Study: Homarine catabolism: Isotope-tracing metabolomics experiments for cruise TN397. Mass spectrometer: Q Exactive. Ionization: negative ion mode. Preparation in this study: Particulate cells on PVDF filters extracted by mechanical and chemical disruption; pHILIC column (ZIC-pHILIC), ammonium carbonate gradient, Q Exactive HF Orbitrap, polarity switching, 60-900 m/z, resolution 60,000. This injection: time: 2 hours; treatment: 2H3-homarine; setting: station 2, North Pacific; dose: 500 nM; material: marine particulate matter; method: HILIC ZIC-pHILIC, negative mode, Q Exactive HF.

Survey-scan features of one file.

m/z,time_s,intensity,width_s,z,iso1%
137.046,863,7.1e4,11,-,-
159.030,863,6.7e4,21,-,-
169.051,863,5.6e4,37,-,-
119.035,863,5.6e4,12,-,-
126.030,863,5.1e4,8,-,-
146.046,863,4.4e4,10,-,-
108.032,863,4.4e4,11,-,-
239.106,863,4.0e4,5,-,-
76.990,864,3.4e5,136,-,-
129.030,864,7.4e4,9,-,-
193.073,865,5.9e4,38,-,-
171.138,865,5.9e4,4,-,-
158.035,865,4.2e4,19,-,-
131.043,865,4.1e4,11,-,-
116.927,866,1.5e5,52,-,-
133.040,866,1.5e5,5,-,-
94.004,866,1.2e5,14,-,-
72.008,866,9.8e4,16,-,-
147.030,866,7.0e4,13,-,-
96.044,866,4.4e4,24,-,-
241.084,866,3.8e4,8,-,-
156.056,867,8.2e4,11,-,-
213.089,867,5.5e4,8,-,-
133.059,868,9.6e4,16,-,-
61.017,869,4.8e5,5,-,-
84.008,869,2.3e5,18,-,-
138.937,870,3.3e5,4,-,-
101.060,870,3.0e5,43,-,-
116.024,870,2.2e5,6,-,-
110.035,871,5.7e5,28,-,-
111.055,871,5.4e5,27,-,-
123.055,871,5.3e5,35,-,-
97.040,871,4.9e5,19,-,-
152.917,871,3.3e5,5,-,-
175.062,871,3.1e5,23,-,-
124.051,872,5.1e5,38,-,-
107.024,872,4.6e5,22,-,-
76.003,873,5.2e5,4,-,-
115.075,873,5.2e5,251,-,-
86.024,873,5.1e5,327,-,-
143.107,873,3.4e5,5,-,-
65.997,873,4.2e5,24,-,-
249.977,874,5.1e5,34,-,-
123.941,874,3.3e5,8,-,-
407.889,876,4.6e5,13,-,-
124.954,876,4.2e5,18,-,-
95.951,877,5.2e5,15,-,-
93.033,877,5.1e5,70,-,-
294.891,877,4.8e5,14,-,-
96.870,877,4.4e5,18,-,-
226.920,879,4.2e5,20,-,-
84.008,880,4.9e5,15,-,-
97.029,880,3.2e5,5,-,-
121.028,881,3.4e5,13,-,-
96.889,882,3.2e5,4,-,-
249.977,883,3.5e5,110,-,-
75.008,883,4.7e5,41,-,-
226.054,883,4.2e5,35,-,-
88.003,884,4.2e5,15,-,-
138.066,884,4.1e5,14,-,-
177.078,885,3.3e5,11,-,-
93.008,886,5.3e5,20,-,-
121.051,886,5.2e5,113,-,-
157.051,886,4.9e5,18,-,-
152.917,886,4.0e5,26,-,-
112.998,886,2.3e5,12,-,-
124.051,887,4.6e5,134,-,-
137.940,888,4.1e5,22,-,-
143.107,888,2.0e5,49,-,-
87.008,889,2.4e5,78,-,-
232.874,889,2.2e5,12,-,-
96.713,890,4.6e5,9,-,-
73.028,890,3.7e5,107,-,-
76.969,890,2.2e5,13,-,-
90.009,891,5.7e5,14,-,-
99.019,891,4.6e5,141,-,-
97.040,891,4.4e5,20,-,-
67.029,891,3.7e5,8,-,-
189.078,891,3.4e5,16,-,-
95.979,891,2.2e5,9,-,-
78.918,891,1.7e5,9,-,-
91.021,892,4.8e5,249,-,-
118.941,892,3.9e5,19,-,-
89.023,892,2.3e5,10,-,-
157.123,892,2.1e5,13,-,-
213.073,892,2.0e5,8,-,-
163.062,893,5.5e5,92,-,-
108.019,893,4.8e5,15,-,-
111.019,893,3.3e5,10,-,-
154.965,893,1.6e5,9,-,-
111.055,894,5.6e5,22,-,-
150.066,894,4.9e5,13,-,-
159.067,894,4.3e5,13,-,-
147.067,894,3.5e5,11,-,-
76.003,894,3.4e5,9,-,-
175.062,894,3.3e5,12,-,-
144.056,894,3.0e5,7,-,-
94.029,894,1.8e5,9,-,-
134.071,894,1.7e5,12,-,-
87.044,895,5.3e5,199,-,-
61.115,895,4.0e5,31,-,-
138.937,895,3.3e5,26,-,-
187.062,895,1.8e5,12,-,-
133.040,895,1.7e5,33,-,-
72.992,895,1.1e5,83,-,-
255.233,896,1.6e5,28,-,-
138.019,898,1.3e5,9,-,-
63.999,899,1.0e5,24,-,-
146.071,900,2.3e5,21,-,-
128.034,901,1.2e5,10,-,-
61.004,901,7.0e4,7,-,-
183.067,902,9.7e4,8,-,-
93.045,902,5.9e4,6,-,-
184.976,903,1.5e5,10,-,-
84.044,903,6.7e4,39,-,-
111.008,903,5.0e4,7,-,-
283.264,904,8.6e4,37,-,-
137.054,906,4.0e4,22,-,-
200.094,907,6.3e4,26,-,-
102.019,907,4.3e4,13,-,-
166.054,908,1.4e5,192,-,-
117.020,908,6.6e4,22,-,-
118.040,910,3.9e5,36,-,-
116.927,910,1.6e5,15,-,-
161.082,910,8.9e4,25,-,-
96.019,910,5.3e4,10,-,-
92.013,910,4.6e4,4,-,-
88.039,910,4.5e4,5,-,-
165.041,910,4.0e4,18,-,-
128.967,911,2.0e5,14,-,-
205.073,911,5.4e4,27,-,-
141.030,911,5.3e4,12,-,-
96.044,911,5.0e4,7,-,-
124.014,911,4.4e4,6,-,-
149.035,911,4.2e4,6,-,-
123.038,911,3.9e4,10,-,-
105.045,912,5.8e5,22,-,-
225.089,912,6.8e4,24,-,-
149.054,912,6.4e4,28,-,-
93.019,912,4.3e4,8,-,-
176.046,912,4.0e4,16,-,-
237.124,913,4.4e4,20,-,-
85.003,914,5.2e4,25,-,-
176.082,914,5.0e4,6,-,-
213.089,915,5.1e4,23,-,-
226.918,915,4.9e4,27,-,-
103.998,915,4.3e4,8,-,-
191.093,916,6.8e4,28,-,-
68.024,916,5.2e4,9,-,-
102.988,918,5.6e4,17,-,-
256.877,918,4.3e4,23,-,-
174.078,919,6.7e4,22,-,-
154.061,919,6.2e4,44,-,-
103.039,919,4.0e4,20,-,-
210.078,920,8.1e4,34,-,-
204.089,920,7.0e4,18,-,-
158.035,920,6.8e4,87,-,-
121.059,920,6.4e4,18,-,-
135.019,920,5.8e4,19,-,-
188.094,920,4.4e4,13,-,-
226.073,920,4.0e4,9,-,-
124.059,922,4.4e4,11,-,-
176.057,922,4.3e4,6,-,-
159.030,922,4.2e4,7,-,-
95.024,925,4.1e5,6,-,-
94.040,925,9.0e4,48,-,-
80.024,925,5.5e4,11,-,-
199.062,925,3.9e4,8,-,-
176.932,926,5.9e4,50,-,-
118.004,928,4.3e4,12,-,-
93.019,929,1.3e5,4,-,-
194.930,929,1.2e5,23,-,-
105.045,930,4.3e5,5,-,-
92.049,930,1.5e5,54,-,-
129.091,930,1.3e5,182,-,-
214.081,930,1.2e5,20,-,-
141.001,930,1.0e5,45,-,-
112.014,930,9.2e4,19,-,-
61.037,930,7.3e4,10,-,-
128.009,930,7.0e4,10,-,-
185.046,930,4.2e4,13,-,-
173.008,931,5.4e4,10,-,-
112.003,931,5.2e4,42,-,-
82.960,931,8.1e4,16,-,-
123.030,931,6.0e4,14,-,-
176.082,931,5.7e4,36,-,-
97.003,931,5.4e4,25,-,-
158.016,931,4.7e4,9,-,-
95.024,933,4.8e5,12,-,-
122.035,933,4.4e5,12,-,-
121.040,933,2.0e5,9,-,-
133.059,933,1.0e5,23,-,-
96.044,933,5.7e4,27,-,-
85.040,933,5.4e4,30,-,-
199.073,933,4.9e4,8,-,-
125.071,933,4.6e4,22,-,-
176.057,933,4.3e4,46,-,-
210.908,933,4.2e4,10,-,-
210.059,933,2.2e5,19,-,-
115.014,933,8.4e4,48,-,-
